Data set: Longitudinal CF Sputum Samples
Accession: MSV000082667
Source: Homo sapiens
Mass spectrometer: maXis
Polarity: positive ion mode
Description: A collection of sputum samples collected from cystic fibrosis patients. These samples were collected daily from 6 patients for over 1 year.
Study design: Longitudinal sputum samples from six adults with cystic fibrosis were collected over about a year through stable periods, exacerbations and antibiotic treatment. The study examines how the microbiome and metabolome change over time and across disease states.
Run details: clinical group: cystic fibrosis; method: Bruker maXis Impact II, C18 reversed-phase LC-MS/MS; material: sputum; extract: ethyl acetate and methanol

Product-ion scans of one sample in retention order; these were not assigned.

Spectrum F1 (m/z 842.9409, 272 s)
dominant, 50-100%: 842.9395
intermediate, 15-50%: 760.4211 834.4333
minor, 0-15%: 229.1450 276.1321 279.1630 418.2396 418.7251 481.2411 499.2476 536.2928 598.3299 607.8090 646.8047 651.6805 662.3193 670.7712 675.6386 680.3290 703.8591 721.0158 746.3804 750.1375 750.9008 759.9041 760.0785 760.8923 793.1193 814.4089 818.9670 833.4306 835.4382 839.9097 840.3912 841.3285 841.4333

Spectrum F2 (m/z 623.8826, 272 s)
dominant, 50-100%: 622.0254
intermediate, 15-50%: 187.1451
minor, 0-15%: 86.1012 129.1024 132.1038 143.1199 157.0988 159.0933 185.0964 188.1468 213.1569 215.1407 223.1169 229.1499 243.1549 247.1163 265.1492 272.1664 286.1473 302.1773 337.1037 369.2127 385.2403 392.7395 404.2250 408.2224 409.2437 448.4247 499.1570 508.3083 540.0002 570.2748 574.7928 575.6126 602.0612 619.8706

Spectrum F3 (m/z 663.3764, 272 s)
dominant, 50-100%: 173.1307
intermediate, 15-50%: 136.0772 201.1241 428.2861 591.3511
minor, 0-15%: 86.0988 118.0916 120.0868 141.0721 147.1143 157.1334 170.0685 174.1351 202.1259 237.1300 260.1977 288.1482 342.2098 349.7119 352.7060 442.2618 473.2386 509.2696 515.3417 531.2817 541.2881 565.2236 588.3275 588.8052 592.3662 614.3468 615.2932 646.3535 646.7696 658.4000 661.5961

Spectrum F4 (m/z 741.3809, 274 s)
dominant, 50-100%: 246.0932 333.1187 564.3125 611.3161 734.3489 741.3886
intermediate, 15-50%: 104.0578 106.0510 120.0832 129.0710 136.0797 258.1102 403.1662 434.1812 436.1708 437.1676 446.2661 448.2195 463.1716 515.2253 515.7952 626.9798 649.0859 680.3712 706.7686 731.6211 733.8587 738.1040 738.7408 739.0490 739.2018

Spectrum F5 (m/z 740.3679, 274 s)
dominant, 50-100%: 246.0942 333.1205 740.3622
intermediate, 15-50%: 187.0727 201.0719 246.1452 247.0941 273.1368 279.1576 305.1266 315.1083 417.2445 452.1935 458.2008 480.1914 484.3082 561.2474 564.3140 573.2771 576.8050 579.2539 634.1557 666.0489 675.3229 677.3038 677.4124 688.6877 702.7209 711.3740 713.8939 714.3323 717.3558 734.3620 734.8509 737.3593 738.4196

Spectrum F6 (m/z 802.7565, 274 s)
dominant, 50-100%: 417.7121 655.3564 704.8920 786.9218
intermediate, 15-50%: 136.0780 217.0793 235.1473 245.0743 322.1949 344.1408 418.2131 499.2536 499.7483 549.2814 592.3250 605.8214 606.3184 655.8604 656.3608 672.8150 673.3164 673.8240 705.3903 755.3600 786.4128 802.7496
minor, 0-15%: 218.0864 263.1372 345.1431 408.7050 493.2288 549.7877 598.3024 709.0377 772.9370 787.4160

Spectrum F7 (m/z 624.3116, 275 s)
dominant, 50-100%: 622.0255
minor, 0-15%: 86.0995 120.0824 132.0997 170.0968 185.1658 187.1456 199.1059 213.1579 221.1019 233.1617 247.1089 249.1051 266.1523 271.1453 285.1402 313.1673 339.2158 383.2602 481.2467 493.7307 495.7457 508.5640 511.7878 521.2696 528.2883 532.8213 535.1306 540.0084 550.8539 563.6904 591.5555

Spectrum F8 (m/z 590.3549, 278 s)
dominant, 50-100%: 342.2001 442.2712
intermediate, 15-50%: 201.1244 212.1021 213.1601 229.1241 300.1320 325.1817 326.1885 341.2125 343.2041 425.2470 440.2885 441.2656 509.2689
minor, 0-15%: 89.0095 118.0935 167.0932 200.1366 228.1395 230.1198 253.0960 266.0938 313.2279 314.2058 328.1866 342.2373 369.1898 397.2343 417.7654 443.2685 460.9444 491.2617 510.2748 510.3205 549.7811

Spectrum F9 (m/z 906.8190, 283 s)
dominant, 50-100%: 214.1186 834.4236 906.8178
intermediate, 15-50%: 285.1539 417.7174 458.1858 499.2406 500.2548 656.3235 761.9095 762.4064 811.4564 835.4282 852.1243 860.9743 861.4900
minor, 0-15%: 121.0840 169.0982 313.1875 314.1953 418.7126 425.2837 428.2384 499.7486 551.2887 557.2547 598.3157 611.3065 639.2976 648.8255 705.8649 713.3458 739.9193 754.4152 762.9438 763.4386

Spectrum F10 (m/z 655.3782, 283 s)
dominant, 50-100%: 246.0915 359.1738 442.2681 472.2603 571.3247
intermediate, 15-50%: 212.1029 228.1330 231.1660 280.1593 313.2223 325.1850 341.2154 345.1581 425.2379 441.2820 443.2640 444.2644 458.2363 473.2666 509.2660 526.3049 543.3317 554.3024 572.3308 573.3297 604.3443 622.3540 623.3589
minor, 0-15%: 136.0759 326.2421 360.1749 427.2363 440.2818 455.2272 510.2765 544.3324

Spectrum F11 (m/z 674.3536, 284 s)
dominant, 50-100%: 674.3531
intermediate, 15-50%: 417.7114 570.8115 602.3092
minor, 0-15%: 86.0994 132.1030 136.0783 143.1201 159.0901 169.0962 173.0920 215.1056 229.1619 323.0959 372.1972 381.2025 415.2359 416.2435 442.2670 472.2662 475.2715 502.2697 504.2726 543.7997 566.7895 571.3054 588.2423 591.0590 602.9998 603.2985 610.4843 627.6054 649.5269 669.8566 670.1640 670.8902

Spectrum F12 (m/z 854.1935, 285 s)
dominant, 50-100%: 850.4503 850.6951 854.1867
intermediate, 15-50%: 129.1023 850.2156
minor, 0-15%: 233.1049 277.1536 396.2094 417.7195 532.7324 533.8246 553.2422 561.7548 614.8574 636.0566 663.6510 673.3220 678.3915 738.1062 772.0416 779.1446 785.3938 793.7513 797.7806 805.2854 806.5939 807.4489 807.9951 821.7215 826.4302 839.6833 846.1335 849.9572 850.9366 851.4435 852.2637
